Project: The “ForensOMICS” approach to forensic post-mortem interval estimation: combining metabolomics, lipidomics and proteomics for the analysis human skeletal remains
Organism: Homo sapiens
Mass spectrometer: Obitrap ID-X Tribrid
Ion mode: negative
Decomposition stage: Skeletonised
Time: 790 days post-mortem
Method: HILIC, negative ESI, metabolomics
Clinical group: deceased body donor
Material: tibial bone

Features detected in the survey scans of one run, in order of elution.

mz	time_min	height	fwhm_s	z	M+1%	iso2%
438.287	7.14	5.1e4	5	-	-	-
411.268	7.14	4.6e4	6	-	-	-
536.279	7.14	4.0e4	4	-	-	-
445.219	7.14	4.0e4	6	-	-	-
477.342	7.14	3.9e4	24	1	46	-
377.299	7.14	3.5e4	188	-	-	-
494.150	7.14	3.4e4	12	1	40	-
807.425	7.14	3.3e4	26	-	-	-
655.361	7.14	3.3e4	11	-	-	-
477.268	7.14	3.2e4	3	-	-	-
714.841	7.14	3.1e4	31	-	-	-
406.305	7.14	2.8e4	12	-	-	-
878.600	7.14	2.7e4	6	-	-	-
714.780	7.14	2.6e4	12	-	-	-
626.451	7.14	2.4e4	5	-	-	-
600.328	7.14	2.3e4	13	-	-	-
535.284	7.14	2.3e4	8	-	-	-
698.796	7.14	2.2e4	8	-	-	-
780.564	7.15	5.9e4	5	1	62	-
617.508	7.15	5.3e4	5	-	-	-
626.534	7.15	4.2e4	8	1	52	-
422.111	7.15	2.8e4	11	-	-	-
634.344	7.15	2.7e4	10	-	-	-
700.411	7.15	2.7e4	17	-	-	-
727.532	7.15	2.7e4	9	-	-	-
460.308	7.15	2.6e4	6	-	-	-
512.876	7.15	2.6e4	38	-	-	-
580.863	7.15	2.6e4	25	-	-	-
630.810	7.15	2.2e4	25	-	-	-
611.381	7.15	2.2e4	17	-	-	-
590.490	7.16	7.6e4	5	1	38	29
559.305	7.16	5.3e4	8	1	37	-
822.610	7.16	4.5e4	8	1	65	-
622.469	7.16	4.1e4	8	-	-	-
465.168	7.16	2.9e4	8	-	-	-
572.341	7.16	2.6e4	25	-	-	-
376.902	7.16	2.4e4	12	-	-	-
488.293	7.16	2.2e4	16	-	-	-
512.175	7.16	2.2e4	24	-	-	-
725.605	7.16	2.2e4	5	-	-	-
640.838	7.17	5.7e4	11	-	-	-
528.290	7.17	2.9e4	6	-	-	-
706.817	7.17	2.7e4	33	-	-	-
494.452	7.17	2.4e4	5	-	-	-
1007.846	7.18	5.5e4	8	1	84	-
644.380	7.18	5.2e4	12	1	40	-
739.535	7.18	4.0e4	13	-	-	-
700.489	7.18	2.7e4	8	-	-	-
698.410	7.18	2.4e4	17	-	-	-
612.298	7.18	2.3e4	15	-	-	-
730.327	7.19	7.1e4	5	-	-	-
511.174	7.19	6.8e4	13	-	-	-
519.389	7.19	5.8e4	13	-	-	-
601.522	7.19	5.2e4	5	-	-	-
599.327	7.19	4.3e4	17	-	-	-
687.430	7.19	4.2e4	17	-	-	-
601.376	7.19	4.0e4	5	-	-	-
797.397	7.19	3.4e4	16	-	-	-
495.360	7.19	3.0e4	10	-	-	-
954.649	7.19	2.8e4	6	-	-	-
685.340	7.19	2.7e4	27	-	-	-
752.408	7.19	2.7e4	24	-	-	-
369.084	7.19	2.5e4	12	-	-	-
770.795	7.19	2.5e4	21	-	-	-
489.342	7.19	2.4e4	44	-	-	-
658.290	7.19	2.3e4	5	-	-	-
756.612	7.19	2.1e4	5	-	-	-
463.326	7.20	4.0e4	60	-	-	-
774.375	7.20	3.4e4	7	-	-	-
785.963	7.20	2.7e4	5	-	-	-
659.449	7.21	3.7e4	7	-	-	-
912.602	7.21	3.1e4	23	1	66	-
696.460	7.23	5.2e4	5	-	-	-
731.329	7.23	4.0e4	8	-	-	-
697.462	7.23	3.9e4	5	1	61	-
603.385	7.23	3.0e4	6	-	-	-
723.478	7.23	2.9e4	6	1	47	-
832.563	7.23	2.5e4	9	-	-	-
602.413	7.24	3.6e4	6	-	-	-
535.400	7.24	2.9e4	6	-	-	-
525.370	7.25	9.9e4	8	1	41	38
649.371	7.25	7.4e4	42	-	-	-
608.503	7.25	3.1e4	5	-	-	-
604.411	7.25	3.0e4	7	-	-	-
690.505	7.25	2.8e4	7	-	-	-
757.559	7.25	2.2e4	4	-	-	-
552.389	7.26	5.9e4	7	1	38	-
865.581	7.27	3.6e4	16	-	-	-
522.487	7.27	2.9e4	4	-	-	-
775.485	7.27	2.4e4	18	-	-	-
841.566	7.27	2.3e4	3	-	-	-
755.351	7.28	3.7e4	10	-	-	-
561.345	7.28	3.4e4	14	-	-	-
627.446	7.28	2.9e4	5	-	-	-
680.474	7.28	2.2e4	5	-	-	-
666.490	7.29	9.6e4	5	1	43	-
518.300	7.29	3.0e4	28	-	-	-
920.598	7.29	2.4e4	21	-	-	-
531.881	7.29	2.3e4	48	-	-	-
501.145	7.29	2.1e4	10	-	-	-
632.347	7.30	2.4e4	29	-	-	-
552.497	7.31	6.8e4	6	1	42	-
790.557	7.32	5.1e4	4	-	-	-
665.473	7.32	3.4e4	5	-	-	-
940.645	7.33	9.9e4	5	1	58	19
638.453	7.33	7.7e4	5	1	34	31
637.514	7.33	4.0e4	6	-	-	-
607.324	7.33	3.2e4	12	-	-	-
868.575	7.33	3.1e4	4	-	-	-
748.429	7.33	2.9e4	35	-	-	-
553.329	7.33	2.3e4	13	-	-	-
430.858	7.33	2.2e4	14	-	-	-
878.553	7.35	2.9e4	44	-	-	-
618.472	7.35	2.3e4	5	-	-	-
760.524	7.35	2.3e4	17	-	-	-
599.868	7.35	2.1e4	12	-	-	-
595.512	7.36	3.9e4	8	-	-	-
574.847	7.36	2.9e4	29	-	-	-
702.506	7.36	2.5e4	6	-	-	-
934.643	7.37	9.9e4	6	1	63	25
1165.792	7.37	4.4e4	6	-	-	-
1175.821	7.37	4.1e4	5	1	67	-
565.444	7.37	3.5e4	5	-	-	-
1167.793	7.37	2.5e4	4	-	-	-
708.485	7.37	2.3e4	7	-	-	-
1002.630	7.37	2.1e4	4	-	-	-
560.347	7.38	1.0e5	33	-	-	-
584.479	7.38	6.5e4	6	-	-	-
611.498	7.38	4.4e4	6	-	-	-
1192.811	7.38	4.0e4	5	1	55	-
588.895	7.39	1.1e5	79	-	-	-
594.508	7.39	1.0e5	6	-	-	-
1191.808	7.39	2.3e4	7	-	-	-
549.487	7.40	7.0e4	6	1	42	-
798.423	7.40	5.0e4	26	-	-	-
1166.795	7.40	3.5e4	7	-	-	-
377.294	7.40	2.7e4	5	-	-	-
583.511	7.40	2.5e4	9	-	-	-
846.413	7.40	2.4e4	29	-	-	-
420.904	7.40	2.3e4	69	-	-	-
866.586	7.41	2.5e4	22	-	-	-
361.124	7.41	2.5e4	30	-	-	-
840.470	7.42	2.7e4	30	-	-	-
801.562	7.43	3.5e4	4	-	-	-
841.566	7.43	2.4e4	22	-	-	-
765.571	7.44	1.0e5	12	1	40	30
969.525	7.44	2.5e4	4	-	-	-
1115.530	7.44	2.3e4	7	-	-	-
456.342	7.44	2.3e4	24	-	-	-
905.551	7.45	5.6e4	5	1	43	-
715.569	7.45	4.6e4	6	1	39	-
833.554	7.45	4.2e4	6	-	-	-
1041.525	7.45	3.8e4	6	1	54	-
979.555	7.46	8.3e4	5	1	42	-
804.573	7.46	6.3e4	6	1	48	-
1047.542	7.46	5.4e4	4	1	35	-
973.538	7.46	4.0e4	6	1	48	-
901.539	7.46	2.9e4	5	-	-	-
823.614	7.46	2.2e4	15	-	-	-
688.422	7.46	2.1e4	18	-	-	-
902.746	7.47	4.3e4	5	1	64	-
827.558	7.47	2.3e4	6	-	-	-
1109.511	7.47	2.2e4	5	-	-	-
556.377	7.48	3.1e4	5	-	-	-
409.289	7.48	2.4e4	19	-	-	-
383.144	7.48	2.3e4	26	-	-	-
605.476	7.49	3.2e4	6	1	35	-
536.393	7.50	5.9e4	4	-	-	-
512.375	7.50	4.6e4	4	-	-	-
947.802	7.50	2.8e4	3	-	-	-
698.410	7.51	2.2e4	14	-	-	-
783.574	7.52	4.5e4	31	-	-	-
898.576	7.52	3.2e4	6	-	-	-
506.860	7.52	2.8e4	28	-	-	-
687.542	7.53	3.3e4	6	-	-	-
651.369	7.53	3.1e4	12	2	40	-
710.363	7.53	2.7e4	12	-	-	-
678.360	7.53	2.4e4	30	-	-	-
892.614	7.53	2.4e4	4	-	-	-
705.380	7.53	2.2e4	6	-	-	-
674.393	7.53	2.2e4	24	-	-	-
439.282	7.54	9.7e4	30	-	-	-
702.808	7.54	3.0e4	39	-	-	-
441.279	7.55	4.2e4	26	-	-	-
690.505	7.55	3.1e4	4	-	-	-
799.427	7.55	2.5e4	15	-	-	-
594.853	7.55	2.3e4	19	-	-	-
572.850	7.56	7.3e4	60	-	-	-
827.625	7.56	6.3e4	12	1	58	-
869.596	7.56	5.5e4	4	-	-	-
810.950	7.56	5.0e4	6	2	104	-
751.408	7.56	3.5e4	14	-	-	-
608.319	7.56	3.3e4	16	-	-	-
845.414	7.56	3.3e4	14	-	-	-
764.453	7.56	2.9e4	15	-	-	-
731.330	7.56	2.5e4	6	-	-	-
397.087	7.56	2.3e4	7	-	-	-
570.508	7.57	4.1e4	5	-	-	-
755.543	7.57	3.0e4	39	-	-	-
636.822	7.57	2.3e4	23	-	-	-
